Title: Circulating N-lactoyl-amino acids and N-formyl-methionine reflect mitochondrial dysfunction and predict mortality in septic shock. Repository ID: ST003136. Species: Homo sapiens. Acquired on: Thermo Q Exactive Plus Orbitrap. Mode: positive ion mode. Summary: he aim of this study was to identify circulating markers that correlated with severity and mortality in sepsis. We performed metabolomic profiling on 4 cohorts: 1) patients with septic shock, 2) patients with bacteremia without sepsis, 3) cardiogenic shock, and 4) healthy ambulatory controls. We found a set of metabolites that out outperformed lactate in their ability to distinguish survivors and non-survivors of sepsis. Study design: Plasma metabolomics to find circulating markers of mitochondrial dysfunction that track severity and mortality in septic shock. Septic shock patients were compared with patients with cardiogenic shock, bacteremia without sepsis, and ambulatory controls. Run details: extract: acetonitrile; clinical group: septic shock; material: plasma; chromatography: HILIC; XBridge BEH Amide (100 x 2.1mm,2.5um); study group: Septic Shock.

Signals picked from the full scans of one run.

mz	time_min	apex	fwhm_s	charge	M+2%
123.079	1.41	3.8e8	4	-	-
124.087	1.41	1.9e8	5	-	-
99.055	1.41	3.9e6	4	-	-
137.095	1.41	2.0e6	6	-	-
207.102	1.46	2.2e6	5	1	-
80.049	1.46	1.4e6	5	1	-
161.096	1.46	1.4e6	6	-	-
81.070	1.46	1.3e6	6	-	-
834.600	1.48	1.9e7	7	1	26
226.099	1.48	8.7e6	6	1	31
832.584	1.48	6.3e6	6	1	-
792.589	1.48	3.0e6	7	1	-
818.605	1.48	1.9e6	6	1	-
820.620	1.48	1.5e6	7	1	-
806.569	1.50	6.0e7	6	1	-
808.583	1.50	3.4e7	7	1	-
794.605	1.50	6.8e6	7	1	29
209.073	1.50	4.7e6	7	1	31
89.617	1.50	3.3e6	5	-	-
766.574	1.50	3.2e6	8	1	-
89.728	1.50	1.5e6	5	-	-
89.841	1.50	1.4e6	6	-	-
782.569	1.52	1.5e8	7	1	-
810.600	1.52	6.5e7	8	1	17
256.015	1.52	4.1e7	7	1	65
780.553	1.52	9.8e6	8	1	-
86.950	1.52	9.2e6	6	-	-
768.589	1.52	5.1e6	7	1	22
260.009	1.52	4.6e6	7	1	-
87.062	1.52	4.2e6	5	-	-
90.065	1.52	3.4e6	6	-	-
796.584	1.52	2.3e6	8	1	26
184.073	1.54	3.0e6	12	1	-
758.569	1.56	2.4e8	7	1	-
786.600	1.56	6.2e7	8	1	18
84.284	1.56	1.5e7	5	-	-
756.553	1.56	1.2e7	7	1	-
84.395	1.56	6.9e6	5	1	-
772.584	1.56	3.4e6	7	1	-
87.398	1.56	3.3e6	7	-	-
87.174	1.56	2.0e6	7	-	-
768.553	1.56	1.6e6	7	1	-
87.510	1.56	1.5e6	7	-	-
764.522	1.56	1.3e6	7	1	-
744.589	1.56	1.3e6	8	1	-
296.070	1.58	1.2e8	7	1	4
760.583	1.58	9.3e7	8	1	10
242.094	1.58	3.9e7	6	1	31
732.553	1.58	4.9e6	7	1	-
84.507	1.58	4.0e6	8	-	-
744.553	1.58	2.5e6	7	1	-
84.619	1.58	1.8e6	7	-	-
730.537	1.58	1.7e6	7	1	-
258.090	1.60	3.9e6	6	1	-
734.568	1.60	2.4e6	8	1	11
370.087	1.60	1.5e6	5	-	-
240.078	1.62	7.2e7	7	1	32
291.145	1.62	5.6e7	7	1	1
254.094	1.62	3.6e7	7	1	27
570.305	1.62	1.5e7	5	1	8
300.101	1.62	1.1e7	6	1	-
195.057	1.62	2.9e6	7	1	33
412.320	1.62	2.2e6	5	1	-
873.398	1.62	2.2e6	5	1	16
424.142	1.62	1.9e6	6	1	-
206.117	1.62	1.8e6	6	1	-
774.563	1.62	1.7e6	6	1	-
358.201	1.64	2.0e8	7	1	3
114.091	1.64	1.7e7	7	1	-
703.574	1.64	1.2e7	6	1	11
701.558	1.64	8.5e6	5	1	-
403.360	1.64	7.3e6	5	1	3
426.357	1.64	4.2e6	5	1	-
675.543	1.64	3.7e6	5	1	-
207.149	1.64	2.9e6	6	1	-
729.590	1.64	2.6e6	5	1	-
424.342	1.64	2.5e6	5	1	-
410.126	1.64	2.4e6	7	1	-
400.342	1.64	2.2e6	5	1	-
811.663	1.64	1.2e6	7	1	-
689.558	1.64	1.2e6	5	1	-
381.367	1.66	1.1e7	6	1	-
524.371	1.70	1.9e7	6	1	5
344.185	1.70	1.1e7	7	1	2
216.069	1.70	4.4e6	13	-	-
368.279	1.70	2.5e6	6	1	-
568.339	1.70	2.2e6	6	1	-
370.295	1.70	1.9e6	6	1	-
520.339	1.72	1.8e7	6	1	-
522.355	1.72	1.7e7	5	1	-
544.339	1.72	7.5e6	6	1	-
363.206	1.72	3.1e6	6	1	-
344.279	1.72	1.6e6	6	1	-
496.340	1.74	6.1e7	6	1	5
516.295	1.74	6.8e6	6	1	6
342.264	1.74	1.8e6	6	1	-
502.292	1.74	1.5e6	6	1	-
526.292	1.74	1.4e6	6	1	-
482.324	1.74	1.3e6	6	1	-
158.117	1.74	1.3e6	15	1	-
184.060	1.76	1.6e6	12	1	-
494.324	1.76	1.3e6	6	1	-
250.126	1.78	1.3e6	14	-	-
403.361	1.81	2.7e6	7	1	-
307.140	1.83	1.9e6	18	1	-
100.076	1.85	4.6e6	9	1	-
381.367	1.87	4.8e6	8	1	3
245.070	1.89	1.3e8	13	1	5
126.012	1.89	3.2e6	13	1	5
312.065	1.91	3.9e6	19	1	-
246.068	1.91	1.5e6	13	-	-
334.046	2.01	1.2e6	16	1	-
258.089	2.07	4.0e6	15	1	31
185.128	2.09	4.2e6	13	1	-
330.170	2.09	2.2e6	21	1	-
243.055	2.13	5.6e6	30	1	5
346.066	2.13	4.0e6	22	1	4
307.201	2.20	5.8e6	21	1	2
372.201	2.22	8.6e6	32	1	3
365.254	2.22	2.0e6	20	1	-
393.132	2.22	1.8e6	25	1	7
428.069	2.26	8.3e6	22	1	8
177.127	2.26	7.5e6	21	1	1
520.339	2.26	5.2e6	26	-	-
524.371	2.26	5.0e6	25	1	6
522.355	2.26	4.6e6	25	1	-
377.157	2.26	3.3e6	20	1	3
371.170	2.26	2.2e6	22	-	-
544.339	2.26	2.2e6	28	1	-
353.159	2.26	1.6e6	22	1	-
153.066	2.28	1.4e7	15	1	-
393.151	2.34	1.3e7	18	1	3
316.248	2.34	3.2e6	30	1	2
241.093	2.34	1.6e6	12	-	-
521.343	2.34	1.6e6	23	-	-
136.039	2.34	1.4e6	12	1	-
496.339	2.36	2.2e7	23	1	4
388.196	2.36	8.5e6	18	1	3
130.086	2.36	5.8e6	14	1	-
409.125	2.36	2.6e6	16	1	-
518.321	2.36	1.6e6	18	1	-
315.236	2.36	1.2e6	27	1	-
168.113	2.40	1.4e6	13	1	-
314.232	2.52	6.7e6	27	-	-
121.072	2.60	1.4e6	9	1	-
307.140	2.60	1.3e6	15	1	-
374.196	2.68	3.0e6	18	1	3
291.236	2.78	1.3e7	23	1	2
310.201	2.78	4.6e6	24	1	2
288.217	2.78	4.1e6	22	1	1
128.082	2.80	5.0e6	8	1	-
293.147	2.80	2.1e6	25	1	-
105.034	2.84	9.0e6	5	-	-
105.034	2.92	1.9e7	6	1	-
190.050	2.92	5.8e6	20	1	-
314.171	2.92	2.2e6	14	1	2
118.065	2.94	4.6e6	21	1	-
270.040	2.94	1.5e6	14	1	5
180.065	2.96	1.9e7	21	1	1
248.059	2.96	7.1e6	14	1	4
105.034	2.98	1.9e7	17	1	-
305.085	3.00	1.7e6	12	1	-
154.061	3.00	1.4e6	12	1	-
151.061	3.04	3.9e6	12	1	-
204.102	3.04	1.7e6	8	1	-
283.104	3.04	1.4e6	12	-	-
438.092	3.06	3.0e6	11	1	32
159.028	3.12	6.4e6	6	1	-
137.046	3.14	2.1e7	8	1	-
286.201	3.16	1.0e7	14	1	-
606.369	3.18	1.4e6	18	2	-
114.066	3.20	1.0e9	5	1	-
250.104	3.20	2.2e6	8	1	-
628.382	3.20	1.4e6	19	2	-
464.253	3.22	4.3e6	6	2	-
114.053	3.24	2.1e6	14	-	-
650.395	3.24	1.8e6	19	2	-
114.058	3.24	1.4e6	14	-	-
114.081	3.24	1.2e6	12	-	-
136.048	3.26	8.2e6	9	1	-
249.107	3.26	4.8e6	8	-	-
672.408	3.26	2.0e6	16	2	-
114.106	3.26	2.0e6	8	-	-
114.076	3.26	1.2e6	14	-	-
227.125	3.27	2.5e8	9	1	-
114.069	3.27	8.3e6	12	-	-
228.122	3.27	5.1e6	9	1	-
114.107	3.27	2.3e6	10	-	-
694.421	3.27	2.0e6	14	2	-
716.434	3.27	1.8e6	15	2	-
114.074	3.27	1.7e6	9	-	-
114.066	3.31	1.6e9	9	1	-
115.069	3.31	7.4e7	9	1	-
105.033	3.31	4.7e6	18	-	-
300.155	3.31	3.0e6	9	1	-
738.447	3.31	2.0e6	10	2	-
115.063	3.33	1.9e7	8	1	-
166.072	3.39	6.4e6	9	1	-
312.130	3.41	2.0e6	9	1	-
416.110	3.43	5.4e6	11	1	27
